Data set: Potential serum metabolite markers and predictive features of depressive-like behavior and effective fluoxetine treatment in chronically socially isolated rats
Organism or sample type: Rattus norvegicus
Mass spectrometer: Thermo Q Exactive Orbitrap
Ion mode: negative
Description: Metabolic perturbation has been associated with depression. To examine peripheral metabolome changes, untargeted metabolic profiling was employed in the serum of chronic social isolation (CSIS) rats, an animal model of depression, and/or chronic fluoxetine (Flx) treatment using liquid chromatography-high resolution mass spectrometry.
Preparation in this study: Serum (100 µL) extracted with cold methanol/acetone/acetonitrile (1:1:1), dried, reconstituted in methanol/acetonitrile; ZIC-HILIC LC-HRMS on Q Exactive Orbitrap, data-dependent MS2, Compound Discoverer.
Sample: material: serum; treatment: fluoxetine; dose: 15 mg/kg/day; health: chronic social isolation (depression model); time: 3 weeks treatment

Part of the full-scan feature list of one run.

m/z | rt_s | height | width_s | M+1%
193.8162 | 1728 | 3.7e4 | 95 | -
180.8798 | 1728 | 2.4e4 | 129 | -
186.9153 | 1728 | 2.0e4 | 74 | -
213.8899 | 1728 | 1.4e4 | 132 | -
325.7325 | 1728 | 8.0e3 | 71 | -
218.8768 | 1731 | 1.2e4 | 88 | -
87.0094 | 1745 | 4.4e5 | 41 | -
129.0571 | 1745 | 9.7e4 | 24 | -
91.0294 | 1752 | 6.7e4 | 34 | -
89.0341 | 1752 | 1.3e4 | 55 | -
75.0090 | 1755 | 1.3e5 | 69 | -
89.0474 | 1755 | 1.8e4 | 38 | -
216.8813 | 1755 | 1.4e4 | 106 | -
134.8959 | 1759 | 4.3e4 | 38 | -
138.0321 | 1759 | 3.4e4 | 41 | -
103.0412 | 1762 | 8.6e4 | 31 | -
94.9259 | 1769 | 9.1e4 | 38 | -
89.0475 | 1776 | 1.7e4 | 45 | -
91.0044 | 1779 | 4.4e5 | 21 | -
162.8406 | 1779 | 3.3e5 | 28 | -
87.0094 | 1783 | 3.8e5 | 67 | -
115.9221 | 1783 | 7.3e4 | 48 | -
138.0321 | 1786 | 3.7e4 | 31 | -
137.0258 | 1786 | 1.9e4 | 38 | -
102.9579 | 1790 | 5.3e4 | 60 | -
94.9259 | 1793 | 1.2e5 | 31 | -
83.0255 | 1796 | 9.9e4 | 28 | -
89.0021 | 1796 | 1.4e4 | 24 | -
140.9874 | 1796 | 9.1e3 | 113 | -
66.0097 | 1800 | 8.4e4 | 45 | -
91.0293 | 1800 | 5.7e4 | 31 | -
89.0337 | 1800 | 1.1e4 | 35 | -
146.9711 | 1800 | 8.3e3 | 21 | -
89.0345 | 1803 | 8.8e3 | 77 | -
86.0002 | 1814 | 2.8e5 | 45 | -
118.9055 | 1814 | 1.9e5 | 121 | -
66.0097 | 1814 | 9.2e4 | 32 | -
138.0321 | 1814 | 3.6e4 | 18 | 9
89.0479 | 1817 | 1.5e4 | 25 | -
152.8848 | 1821 | 1.4e4 | 210 | -
91.0043 | 1824 | 3.8e5 | 25 | -
86.0002 | 1824 | 3.0e5 | 21 | -
83.0255 | 1824 | 1.1e5 | 50 | -
150.8877 | 1824 | 1.3e4 | 175 | -
92.9288 | 1828 | 2.0e5 | 151 | -
132.8691 | 1828 | 1.5e5 | 50 | -
121.9454 | 1828 | 1.0e5 | 128 | -
137.0258 | 1828 | 1.5e4 | 28 | -
90.0284 | 1835 | 2.1e5 | 14 | -
89.0028 | 1839 | 1.2e4 | 28 | -
90.0284 | 1846 | 2.1e5 | 75 | -
160.8431 | 1853 | 1.8e5 | 53 | -
94.9259 | 1853 | 1.4e5 | 121 | -
138.0321 | 1853 | 3.9e4 | 43 | -
120.9025 | 1857 | 5.8e4 | 127 | -
103.0412 | 1857 | 5.3e4 | 53 | -
91.0042 | 1860 | 3.1e5 | 25 | -
86.0002 | 1867 | 3.0e5 | 14 | -
83.0255 | 1871 | 1.1e5 | 36 | -
144.9246 | 1871 | 5.8e4 | 116 | -
138.0321 | 1871 | 4.0e4 | 39 | -
137.0258 | 1871 | 1.5e4 | 46 | -
115.9221 | 1874 | 1.1e5 | 106 | -
96.0099 | 1874 | 6.4e4 | 82 | -
91.0043 | 1882 | 3.4e5 | 21 | -
132.8691 | 1882 | 1.5e5 | 32 | -
134.8962 | 1896 | 8.2e4 | 18 | -
87.0094 | 1906 | 2.6e5 | 50 | -
92.0352 | 1906 | 2.3e5 | 25 | -
118.9055 | 1906 | 1.8e5 | 139 | -
120.9025 | 1906 | 5.6e4 | 21 | -
86.0002 | 1910 | 2.8e5 | 71 | -
83.0255 | 1910 | 9.8e4 | 39 | -
66.0097 | 1910 | 9.4e4 | 85 | -
144.9246 | 1910 | 6.3e4 | 57 | -
103.0411 | 1910 | 4.7e4 | 28 | -
145.0518 | 1910 | 4.1e4 | 194 | -
138.0321 | 1910 | 3.7e4 | 53 | -
132.8691 | 1913 | 1.7e5 | 39 | -
91.0042 | 1917 | 2.9e5 | 25 | -
91.0044 | 1924 | 3.5e5 | 71 | -
90.0284 | 1924 | 1.9e5 | 14 | -
115.9221 | 1924 | 1.2e5 | 50 | -
137.0258 | 1924 | 1.4e4 | 36 | -
94.9259 | 1935 | 9.2e4 | 32 | -
94.9259 | 1949 | 8.6e4 | 21 | -
144.9247 | 1949 | 6.9e4 | 28 | -
86.0002 | 1953 | 2.6e5 | 21 | -
90.0284 | 1956 | 1.8e5 | 18 | -
134.8962 | 1967 | 9.9e4 | 25 | -
